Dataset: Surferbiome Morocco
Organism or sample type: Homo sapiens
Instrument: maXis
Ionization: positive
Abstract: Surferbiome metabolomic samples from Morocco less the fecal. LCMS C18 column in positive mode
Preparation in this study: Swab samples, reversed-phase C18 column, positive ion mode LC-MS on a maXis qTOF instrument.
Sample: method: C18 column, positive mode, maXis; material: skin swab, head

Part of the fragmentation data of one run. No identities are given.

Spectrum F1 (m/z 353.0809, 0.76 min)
229.866 (340)
248.912 (423)
251.898 (352)
269.020 (410)
282.902 (333)
292.984 (359)
293.818 (333)
299.969 (340)
307.804 (429)
308.771 (352)
313.061 (391)
315.864 (743)
325.159 (410)
327.364 (435)
335.375 (352)
342.217 (391)
351.219 (692)
353.082 (999)

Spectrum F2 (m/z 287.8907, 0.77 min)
86.100 (265)
109.110 (277)
144.962 (285)
144.995 (290)
147.083 (294)
174.897 (347)
200.870 (563)
218.870 (424)
226.894 (542)
236.887 (408)
240.911 (269)
242.002 (281)
244.896 (265)
246.866 (269)
264.878 (420)
266.905 (318)
267.986 (261)
282.885 (999)

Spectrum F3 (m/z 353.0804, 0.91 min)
117.091 (535)
139.077 (580)
145.050 (544)
159.120 (571)
160.994 (571)
183.098 (571)
189.132 (580)
195.062 (892)
199.065 (553)
199.104 (660)
241.108 (508)
242.116 (500)
280.146 (589)
294.185 (571)
305.058 (500)
305.093 (589)
313.067 (999)
353.079 (803)

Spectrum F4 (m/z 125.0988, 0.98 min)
84.964 (251)
96.042 (241)
97.067 (170)
107.088 (234)
107.904 (237)
108.049 (276)
110.027 (174)
120.022 (216)
122.025 (209)
125.097 (999)

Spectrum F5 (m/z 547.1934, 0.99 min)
146.067 (92)
149.058 (89)
184.027 (93)
188.071 (169)
205.102 (224)
229.128 (108)
231.133 (92)
233.081 (185)
234.084 (148)
267.067 (92)
292.993 (86)
337.108 (999)
337.160 (87)
338.110 (391)
339.120 (107)
366.148 (93)
373.169 (80)
383.139 (87)

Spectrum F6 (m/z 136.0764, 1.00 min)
89.062 (237)
95.088 (87)
109.066 (189)
116.975 (83)
117.080 (82)
117.097 (115)
118.067 (90)
119.041 (112)
129.114 (74)
132.031 (127)
136.075 (999)

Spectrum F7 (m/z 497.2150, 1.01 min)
133.084 (60)
137.058 (69)
153.055 (74)
167.073 (70)
185.084 (407)
185.115 (59)
188.074 (63)
229.046 (75)
231.142 (58)
263.119 (65)
279.086 (65)
281.101 (89)
299.111 (66)
317.125 (59)
337.106 (999)
338.106 (410)
339.108 (153)
368.182 (63)

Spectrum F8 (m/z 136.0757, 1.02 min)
89.063 (101)
90.958 (80)
91.059 (72)
98.069 (64)
116.108 (40)
117.097 (69)
124.115 (40)
136.075 (999)

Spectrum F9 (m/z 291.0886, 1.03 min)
87.074 (186)
123.046 (403)
123.927 (270)
132.103 (211)
134.067 (161)
139.041 (999)
140.040 (180)
147.050 (217)
157.088 (214)
162.068 (183)
165.060 (205)
185.064 (205)
225.143 (171)
244.146 (164)
245.068 (195)
247.034 (186)
286.096 (220)
291.092 (739)

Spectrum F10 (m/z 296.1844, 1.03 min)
114.092 (190)
118.091 (152)
123.121 (113)
123.858 (116)
136.079 (111)
139.059 (169)
165.091 (195)
181.086 (113)
183.101 (999)
183.136 (139)
184.104 (310)
232.046 (135)
239.045 (143)
241.142 (116)
256.066 (145)
277.123 (133)
278.236 (118)
281.212 (133)

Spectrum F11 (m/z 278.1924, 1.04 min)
93.071 (208)
97.031 (208)
117.076 (192)
149.061 (184)
152.167 (155)
153.088 (160)
170.062 (155)
184.070 (155)
185.043 (152)
189.058 (181)
199.068 (179)
205.103 (179)
209.158 (158)
217.106 (160)
219.049 (166)
225.107 (226)
268.073 (329)
278.191 (999)

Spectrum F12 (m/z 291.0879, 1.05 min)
86.098 (319)
105.035 (285)
113.063 (342)
123.049 (719)
132.106 (590)
139.042 (999)
151.041 (285)
156.852 (323)
161.064 (714)
165.056 (304)
180.071 (347)
181.057 (357)
207.070 (480)
219.055 (295)
223.051 (281)
257.190 (290)
263.087 (300)
291.087 (466)

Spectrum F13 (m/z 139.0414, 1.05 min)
93.036 (314)
97.069 (154)
103.056 (188)
106.965 (169)
107.049 (151)
111.047 (160)
116.968 (132)
121.043 (154)
124.053 (234)
125.021 (227)
126.145 (111)
128.979 (138)
139.045 (999)

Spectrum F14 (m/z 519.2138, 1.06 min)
159.094 (231)
163.082 (212)
170.061 (212)
187.082 (206)
188.072 (999)
189.075 (447)
205.102 (748)
208.101 (196)
213.121 (177)
234.089 (193)
241.013 (196)
294.165 (209)
295.040 (202)
296.905 (190)
337.107 (832)
408.127 (193)
441.024 (190)
517.130 (228)

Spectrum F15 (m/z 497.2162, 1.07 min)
125.067 (78)
144.070 (75)
156.086 (85)
167.075 (158)
185.082 (281)
227.134 (84)
245.119 (87)
260.090 (79)
299.118 (80)
317.123 (108)
337.108 (999)
338.110 (212)
346.214 (77)
347.132 (83)
363.187 (79)
416.122 (91)
419.246 (82)
490.264 (78)

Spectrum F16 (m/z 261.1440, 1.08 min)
118.089 (721)
125.060 (733)
140.947 (721)
146.069 (873)
149.056 (733)
149.137 (696)
163.084 (999)
171.048 (822)
189.072 (721)
199.110 (683)
207.100 (721)
209.117 (683)
210.162 (797)
231.943 (873)
233.067 (936)
244.120 (873)
245.063 (746)
246.756 (696)

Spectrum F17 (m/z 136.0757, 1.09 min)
91.054 (58)
94.869 (50)
107.053 (52)
109.064 (49)
115.024 (68)
118.067 (66)
127.080 (62)
136.075 (999)

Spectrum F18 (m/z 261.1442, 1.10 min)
86.099 (950)
97.069 (562)
105.033 (528)
132.107 (999)
146.079 (495)
167.107 (553)
179.070 (471)
183.109 (479)
197.128 (462)
199.100 (504)
201.053 (694)
209.123 (619)
213.966 (471)
215.034 (586)
217.085 (520)
219.051 (512)
243.069 (545)
245.116 (512)

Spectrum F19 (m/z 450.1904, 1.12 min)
118.089 (73)
132.108 (134)
139.040 (118)
159.018 (94)
183.104 (140)
226.084 (78)
280.093 (79)
283.159 (70)
297.180 (80)
298.068 (76)
307.072 (66)
335.888 (68)
337.106 (999)
338.114 (190)
339.108 (95)
356.186 (79)
358.125 (77)
411.972 (70)

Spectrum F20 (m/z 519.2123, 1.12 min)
144.082 (147)
146.067 (168)
149.059 (160)
185.083 (160)
188.072 (999)
189.076 (239)
205.100 (676)
205.149 (158)
206.105 (165)
215.040 (160)
259.107 (170)
295.042 (158)
316.089 (163)
329.041 (163)
337.111 (361)
338.102 (236)
432.012 (165)
498.499 (175)

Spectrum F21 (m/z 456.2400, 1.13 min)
105.033 (175)
114.094 (487)
115.100 (246)
136.091 (234)
163.078 (999)
175.979 (185)
199.004 (224)
231.115 (204)
254.114 (178)
257.098 (185)
267.161 (178)
273.068 (182)
291.084 (234)
295.143 (178)
297.128 (204)
297.166 (188)
309.130 (221)
323.154 (204)

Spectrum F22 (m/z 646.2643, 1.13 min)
149.061 (999)
150.067 (102)
166.083 (107)
181.057 (106)
285.042 (97)
288.968 (107)
298.102 (89)
314.267 (89)
315.125 (416)
316.124 (149)
325.115 (93)
332.153 (237)
337.108 (411)
338.106 (117)
408.104 (94)
468.955 (101)
495.109 (89)
607.449 (101)

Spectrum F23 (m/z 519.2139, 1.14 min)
144.080 (217)
146.055 (213)
149.061 (224)
163.076 (200)
164.083 (200)
175.991 (247)
181.052 (213)
188.072 (569)
199.075 (203)
205.100 (999)
206.125 (220)
208.001 (257)
291.152 (200)
337.109 (247)
359.149 (207)
396.660 (281)
489.498 (200)
517.134 (437)

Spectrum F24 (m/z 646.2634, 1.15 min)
105.035 (119)
149.062 (999)
151.069 (131)
186.088 (113)
239.054 (107)
297.173 (125)
305.131 (109)
315.125 (426)
316.128 (190)
332.153 (347)
337.111 (672)
338.114 (123)
357.136 (103)
366.133 (125)
438.153 (109)
502.051 (97)
530.668 (95)
554.715 (107)

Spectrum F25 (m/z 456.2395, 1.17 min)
91.116 (223)
104.073 (227)
114.094 (590)
116.091 (250)
131.962 (216)
139.045 (242)
146.062 (257)
147.044 (227)
163.080 (999)
164.078 (420)
199.088 (257)
205.107 (261)
246.999 (223)
312.059 (204)
315.051 (269)
329.134 (212)
333.186 (220)
381.123 (208)

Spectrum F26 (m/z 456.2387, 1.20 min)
83.063 (287)
105.035 (260)
114.094 (990)
140.043 (265)
144.063 (251)
163.077 (999)
163.102 (292)
165.060 (246)
176.134 (306)
226.054 (388)
297.136 (310)
337.105 (260)
341.112 (255)
343.158 (461)
359.177 (292)
398.943 (315)
399.130 (265)
411.133 (287)

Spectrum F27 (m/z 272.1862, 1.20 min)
107.090 (370)
114.094 (999)
115.095 (342)
118.844 (314)
132.106 (410)
149.064 (359)
157.086 (331)
181.092 (303)
198.048 (286)
208.101 (331)
209.120 (354)
217.074 (286)
219.123 (292)
224.166 (298)
253.157 (298)
254.180 (331)
255.094 (331)
272.186 (292)

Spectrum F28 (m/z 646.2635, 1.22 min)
114.099 (137)
127.069 (106)
149.030 (131)
149.062 (999)
150.068 (139)
163.076 (137)
219.076 (127)
315.125 (462)
316.125 (149)
332.154 (360)
337.103 (347)
365.137 (127)
381.106 (114)
384.061 (147)
428.055 (116)
606.151 (127)
616.758 (108)
637.015 (127)

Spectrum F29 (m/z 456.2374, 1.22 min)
105.036 (247)
114.093 (644)
120.078 (258)
136.074 (366)
161.034 (273)
163.078 (999)
164.082 (520)
180.093 (299)
185.081 (309)
206.039 (299)
242.057 (360)
254.989 (283)
293.054 (278)
300.051 (319)
319.260 (247)
388.056 (232)
399.269 (258)
403.115 (288)

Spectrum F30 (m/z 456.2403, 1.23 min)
114.092 (999)
114.110 (226)
115.048 (186)
140.043 (209)
142.102 (189)
163.080 (734)
164.077 (252)
239.094 (189)
274.058 (196)
278.144 (219)
281.169 (216)
297.128 (209)
313.120 (186)
326.202 (232)
328.076 (186)
344.998 (199)
359.040 (189)
370.088 (229)

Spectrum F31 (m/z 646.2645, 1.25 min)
85.029 (136)
105.038 (109)
149.062 (999)
189.077 (135)
219.014 (116)
220.833 (112)
247.037 (98)
263.083 (107)
303.019 (120)
315.123 (372)
316.132 (230)
317.143 (96)
325.094 (100)
329.030 (116)
332.153 (201)
337.109 (394)
350.995 (111)
365.156 (131)

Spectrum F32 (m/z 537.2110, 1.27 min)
118.087 (107)
132.120 (126)
157.128 (126)
209.097 (126)
209.990 (111)
223.106 (116)
225.113 (370)
262.104 (141)
272.021 (145)
282.206 (114)
336.249 (114)
337.106 (999)
338.112 (606)
338.147 (145)
365.136 (170)
367.115 (126)
380.071 (120)
403.100 (120)

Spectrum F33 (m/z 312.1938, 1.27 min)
99.046 (136)
105.036 (132)
110.074 (140)
114.093 (277)
132.103 (140)
141.815 (129)
149.063 (999)
159.085 (223)
161.105 (136)
179.003 (127)
180.085 (152)
183.103 (134)
198.052 (154)
199.096 (203)
200.130 (129)
235.014 (167)
258.077 (154)
312.193 (283)

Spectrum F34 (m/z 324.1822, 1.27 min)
99.942 (161)
114.093 (999)
127.045 (166)
155.007 (154)
156.084 (134)
163.061 (126)
185.086 (169)
205.808 (126)
208.139 (141)
209.152 (149)
215.064 (141)
245.116 (196)
255.132 (139)
265.258 (136)
266.035 (179)
268.085 (188)
283.260 (221)
297.146 (139)

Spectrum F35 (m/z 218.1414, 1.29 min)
105.036 (999)
125.063 (359)
133.070 (539)
141.097 (609)
155.104 (375)
165.094 (859)
168.828 (601)
172.095 (429)
182.091 (367)
183.105 (406)
184.011 (398)
185.116 (460)
194.930 (460)
199.068 (531)
201.113 (695)
204.061 (429)
205.030 (484)
218.143 (671)

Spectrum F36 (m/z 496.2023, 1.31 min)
133.049 (97)
153.056 (115)
160.996 (60)
165.062 (74)
181.054 (61)
185.084 (305)
186.087 (67)
187.093 (60)
268.075 (73)
278.072 (74)
299.071 (72)
317.126 (122)
337.107 (999)
338.111 (209)
339.110 (62)
347.129 (68)
460.215 (68)
479.836 (69)

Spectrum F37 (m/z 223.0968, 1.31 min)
84.963 (486)
149.020 (526)
160.994 (466)
175.035 (500)
181.061 (360)
182.969 (340)
182.992 (386)
195.078 (406)
195.125 (333)
195.153 (340)
200.971 (400)
200.994 (353)
205.073 (406)
210.151 (420)
212.984 (373)
215.055 (480)
220.042 (466)
223.099 (999)

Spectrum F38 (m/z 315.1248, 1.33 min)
102.093 (27)
105.037 (123)
114.095 (21)
149.062 (999)
150.065 (175)
151.064 (26)
194.060 (21)
216.129 (29)

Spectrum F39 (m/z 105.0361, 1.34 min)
85.959 (63)
105.035 (999)

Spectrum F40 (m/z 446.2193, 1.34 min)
87.102 (388)
97.067 (408)
132.101 (999)
164.981 (381)
173.106 (532)
184.114 (375)
197.020 (427)
233.074 (375)
234.086 (447)
259.033 (388)
265.066 (355)
302.024 (401)
336.248 (375)
357.095 (361)
371.083 (375)
373.050 (348)
379.253 (348)
414.085 (355)

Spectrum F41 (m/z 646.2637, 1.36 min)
149.023 (89)
149.061 (999)
150.066 (262)
163.120 (78)
185.051 (74)
283.209 (107)
295.113 (88)
302.812 (76)
314.273 (84)
315.127 (593)
332.152 (190)
333.151 (157)
337.106 (238)
372.106 (79)
383.098 (94)
397.119 (85)
415.080 (79)
471.166 (75)

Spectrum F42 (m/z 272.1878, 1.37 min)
104.055 (504)
109.068 (459)
114.097 (999)
115.096 (963)
129.096 (540)
131.937 (576)
154.073 (549)
169.063 (504)
173.077 (585)
203.037 (594)
209.074 (558)
217.062 (495)
223.060 (540)
225.221 (450)
233.013 (522)
250.064 (486)
262.104 (549)
272.185 (459)

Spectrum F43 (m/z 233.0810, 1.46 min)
128.979 (149)
139.077 (133)
155.116 (131)
161.062 (182)
169.027 (136)
178.121 (143)
179.006 (184)
179.115 (131)
188.056 (202)
188.127 (125)
190.142 (182)
197.054 (154)
199.096 (138)
211.062 (174)
215.023 (182)
215.100 (159)
221.075 (154)
233.082 (999)

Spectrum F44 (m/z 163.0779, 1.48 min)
77.889 (19)
97.992 (70)
99.082 (225)
105.034 (379)
109.110 (152)
117.091 (177)
121.979 (234)
125.987 (231)
135.086 (152)
139.984 (193)
140.990 (111)
142.064 (199)
142.087 (85)
145.092 (240)
151.051 (212)
152.049 (275)
156.081 (218)
163.079 (999)

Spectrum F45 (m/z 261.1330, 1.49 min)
95.051 (134)
117.095 (173)
118.060 (141)
121.065 (147)
123.085 (147)
143.103 (134)
155.074 (158)
163.076 (128)
167.040 (130)
167.109 (119)
183.066 (139)
187.065 (130)
197.154 (158)
202.137 (139)
211.074 (141)
233.026 (139)
242.023 (141)
261.135 (999)

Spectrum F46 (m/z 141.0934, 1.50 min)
81.007 (346)
90.947 (353)
95.053 (366)
95.084 (398)
97.068 (444)
98.065 (359)
98.957 (418)
110.031 (379)
112.957 (333)
113.063 (353)
116.966 (340)
118.048 (366)
123.082 (418)
124.089 (268)
124.992 (327)
141.095 (999)

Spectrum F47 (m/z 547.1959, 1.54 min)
132.111 (43)
151.036 (43)
160.986 (39)
183.114 (44)
197.026 (43)
232.977 (45)
233.081 (178)
249.047 (45)
250.996 (44)
336.121 (59)
337.106 (999)
337.171 (49)
338.112 (213)
340.043 (46)
342.124 (48)
345.120 (46)
356.063 (54)
513.207 (42)

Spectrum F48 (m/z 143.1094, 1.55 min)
84.963 (331)
85.066 (343)
95.084 (279)
97.105 (279)
97.120 (325)
98.071 (441)
98.106 (151)
107.092 (354)
113.029 (534)
124.013 (302)
125.018 (320)
125.097 (999)
143.109 (784)

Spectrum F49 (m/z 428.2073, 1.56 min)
114.095 (999)
115.096 (413)
149.063 (322)
166.063 (190)
175.112 (244)
189.127 (207)
197.098 (227)
201.095 (220)
223.090 (173)
227.089 (224)
229.134 (176)
233.080 (278)
249.003 (203)
268.042 (224)
334.087 (190)
345.150 (213)
361.126 (210)
404.150 (183)

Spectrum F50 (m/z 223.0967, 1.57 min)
85.053 (318)
91.055 (225)
92.059 (307)
105.037 (328)
147.080 (251)
149.018 (287)
161.065 (323)
167.040 (292)
173.056 (230)
177.960 (328)
195.136 (312)
197.126 (261)
202.078 (266)
205.121 (338)
207.136 (328)
210.076 (384)
213.080 (236)
223.095 (999)

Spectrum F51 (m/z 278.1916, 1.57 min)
105.036 (190)
115.982 (211)
122.062 (251)
123.132 (205)
137.094 (199)
137.153 (181)
155.084 (221)
160.994 (187)
187.139 (196)
195.058 (181)
204.100 (199)
210.756 (196)
218.115 (294)
231.094 (205)
233.136 (395)
268.070 (227)
270.097 (224)
278.193 (999)

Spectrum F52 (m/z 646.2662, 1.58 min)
88.993 (82)
105.036 (91)
148.896 (71)
149.063 (999)
150.068 (76)
314.208 (73)
315.123 (447)
315.184 (106)
316.128 (138)
332.154 (107)
334.178 (76)
337.104 (260)
341.129 (93)
361.099 (104)
437.068 (80)
463.094 (87)
484.139 (83)
599.066 (75)

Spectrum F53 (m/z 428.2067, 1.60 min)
93.988 (221)
114.094 (999)
115.097 (441)
115.127 (236)
149.065 (298)
163.071 (260)
165.088 (213)
183.105 (321)
187.114 (221)
205.044 (225)
225.113 (581)
225.149 (205)
228.118 (236)
263.028 (232)
265.143 (228)
345.065 (225)
367.085 (294)
413.256 (263)

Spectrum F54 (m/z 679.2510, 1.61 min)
149.061 (23)
237.027 (24)
279.205 (22)
292.170 (22)
308.166 (23)
320.095 (21)
336.875 (33)
337.108 (424)
338.110 (158)
338.145 (42)
339.115 (44)
340.115 (22)
365.137 (999)
366.143 (270)
367.145 (47)
379.206 (23)
429.100 (26)
474.053 (22)

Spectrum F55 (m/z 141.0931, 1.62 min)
79.054 (391)
81.068 (355)
93.069 (109)
95.095 (565)
97.065 (688)
98.068 (999)
98.984 (319)
99.960 (398)
101.058 (442)
111.078 (485)
114.092 (290)
117.041 (478)
123.084 (528)
125.100 (304)
141.090 (825)

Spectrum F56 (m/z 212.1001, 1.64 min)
84.961 (105)
105.037 (293)
110.054 (128)
119.052 (109)
133.106 (114)
149.062 (999)
150.067 (190)
151.065 (119)
153.096 (121)
155.074 (104)
159.105 (135)
159.123 (98)
163.041 (197)
169.088 (126)
171.106 (102)
175.075 (133)
195.105 (112)
195.136 (128)

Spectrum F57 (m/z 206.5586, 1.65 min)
84.090 (407)
105.033 (365)
106.033 (303)
109.066 (296)
123.082 (737)
125.989 (317)
147.051 (455)
153.127 (441)
164.119 (351)
169.088 (999)
170.096 (303)
179.003 (407)
185.021 (365)
185.070 (324)
187.100 (365)
188.078 (372)
188.100 (386)
195.052 (393)

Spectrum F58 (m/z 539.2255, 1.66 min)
96.089 (75)
223.098 (88)
225.113 (225)
226.113 (73)
246.060 (90)
281.999 (86)
297.193 (98)
300.775 (97)
309.004 (75)
329.109 (82)
337.107 (999)
338.111 (323)
364.108 (105)
365.135 (119)
406.058 (77)
407.060 (75)
461.089 (88)
537.102 (87)

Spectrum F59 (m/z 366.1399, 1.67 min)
117.093 (681)
137.061 (999)
169.086 (704)
172.124 (636)
185.083 (647)
190.993 (852)
195.063 (613)
235.130 (647)
247.118 (613)
249.047 (647)
280.159 (613)
283.071 (863)
308.169 (681)
312.196 (647)
321.138 (636)
342.036 (693)
346.029 (670)
366.141 (818)

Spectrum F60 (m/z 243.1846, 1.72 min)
86.100 (273)
87.048 (313)
99.048 (265)
100.083 (381)
114.096 (249)
133.109 (293)
137.057 (237)
151.078 (337)
155.072 (237)
161.133 (273)
183.101 (301)
184.176 (309)
197.018 (257)
203.017 (237)
212.781 (269)
218.036 (257)
222.064 (325)
243.188 (999)

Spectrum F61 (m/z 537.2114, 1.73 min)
94.067 (79)
105.037 (73)
160.110 (74)
180.090 (78)
185.127 (96)
225.112 (244)
272.120 (80)
277.196 (76)
299.134 (70)
326.048 (102)
337.109 (999)
338.110 (240)
338.172 (74)
339.112 (155)
354.078 (74)
365.136 (100)
385.180 (83)
386.117 (83)

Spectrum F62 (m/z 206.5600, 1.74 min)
95.088 (660)
105.036 (999)
141.092 (798)
149.099 (651)
151.083 (596)
155.107 (733)
160.986 (651)
167.109 (706)
169.085 (578)
169.116 (706)
170.880 (568)
187.103 (669)
188.103 (586)
189.112 (632)
194.063 (586)
195.083 (614)
197.008 (641)
204.052 (697)

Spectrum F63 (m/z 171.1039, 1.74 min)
83.050 (579)
84.964 (456)
91.882 (491)
95.049 (526)
99.049 (500)
107.083 (543)
113.880 (456)
120.984 (473)
123.088 (622)
125.112 (605)
127.033 (543)
135.087 (447)
137.097 (447)
138.043 (482)
144.085 (438)
153.092 (762)
167.104 (482)
171.100 (999)

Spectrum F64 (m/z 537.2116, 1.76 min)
149.067 (58)
185.090 (54)
185.116 (56)
223.099 (72)
224.100 (73)
225.113 (299)
226.119 (54)
245.122 (52)
259.299 (52)
269.147 (54)
273.025 (65)
285.172 (63)
335.010 (60)
337.107 (999)
338.107 (224)
339.109 (138)
365.133 (55)
531.259 (53)

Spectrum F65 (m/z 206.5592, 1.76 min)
105.033 (408)
115.080 (467)
125.056 (467)
127.109 (496)
141.089 (766)
151.077 (729)
153.090 (481)
155.109 (423)
156.068 (554)
164.065 (438)
169.089 (999)
187.078 (569)
187.100 (744)
187.991 (401)
194.063 (438)
194.085 (430)
195.054 (561)
197.076 (467)

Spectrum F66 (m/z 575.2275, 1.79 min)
98.069 (242)
139.040 (268)
144.082 (238)
149.061 (255)
185.083 (225)
205.107 (276)
225.080 (340)
233.082 (383)
263.093 (242)
265.147 (259)
291.115 (255)
304.916 (327)
305.082 (247)
321.188 (247)
337.101 (378)
365.021 (225)
365.138 (999)
369.113 (298)

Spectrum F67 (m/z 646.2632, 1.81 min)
139.171 (87)
149.062 (999)
149.087 (121)
150.066 (259)
171.075 (84)
181.103 (93)
237.048 (105)
267.053 (92)
276.155 (114)
315.125 (546)
315.171 (87)
316.132 (255)
317.133 (92)
331.190 (89)
332.154 (133)
337.109 (207)
338.117 (89)
355.650 (114)

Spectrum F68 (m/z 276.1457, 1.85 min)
99.087 (235)
102.061 (185)
106.052 (185)
109.108 (213)
116.038 (579)
134.044 (181)
145.053 (204)
162.042 (999)
180.146 (200)
205.109 (200)
207.107 (191)
207.144 (210)
212.181 (191)
217.109 (181)
233.136 (487)
251.077 (188)
259.121 (204)
276.147 (891)

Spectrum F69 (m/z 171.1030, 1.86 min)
95.086 (330)
99.048 (335)
101.026 (223)
107.086 (340)
109.024 (238)
111.041 (309)
124.124 (218)
125.107 (314)
127.038 (203)
137.094 (304)
142.123 (335)
147.032 (461)
153.097 (299)
155.074 (294)
155.126 (289)
159.058 (340)
168.077 (254)
171.100 (999)

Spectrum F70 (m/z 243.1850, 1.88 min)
99.048 (276)
102.095 (435)
108.092 (230)
115.080 (259)
128.109 (247)
147.044 (247)
161.107 (238)
167.150 (318)
179.152 (284)
181.049 (251)
183.104 (226)
207.096 (238)
207.139 (414)
208.111 (326)
225.148 (242)
226.128 (339)
227.128 (230)
243.184 (999)

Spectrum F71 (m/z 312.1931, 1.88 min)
105.035 (153)
115.039 (204)
123.046 (165)
126.040 (153)
128.913 (153)
133.106 (153)
149.063 (999)
163.114 (156)
169.047 (170)
206.096 (208)
221.176 (146)
265.089 (168)
266.187 (196)
267.192 (149)
272.233 (259)
282.069 (156)
299.036 (151)
312.195 (568)

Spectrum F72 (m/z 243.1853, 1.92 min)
86.099 (95)
97.036 (72)
102.094 (190)
123.043 (64)
123.118 (129)
128.107 (164)
132.027 (66)
139.076 (90)
143.077 (69)
147.082 (66)
179.082 (75)
182.084 (71)
196.042 (76)
209.129 (91)
211.123 (84)
223.095 (68)
227.129 (108)
243.185 (999)

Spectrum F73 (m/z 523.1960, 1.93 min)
161.059 (51)
187.016 (51)
209.082 (141)
211.111 (53)
243.057 (59)
249.081 (52)
261.068 (53)
283.150 (67)
303.082 (53)
307.124 (52)
311.150 (86)
322.247 (71)
337.107 (999)
338.111 (179)
379.102 (58)
416.125 (51)
485.359 (162)
486.367 (61)

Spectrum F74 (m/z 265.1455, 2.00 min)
81.073 (740)
123.081 (705)
139.059 (764)
145.105 (999)
147.097 (799)
162.141 (917)
165.094 (834)
169.083 (717)
174.077 (787)
190.095 (846)
201.092 (776)
209.066 (834)
217.042 (858)
221.184 (834)
249.144 (752)
254.066 (752)
256.095 (717)
265.142 (881)
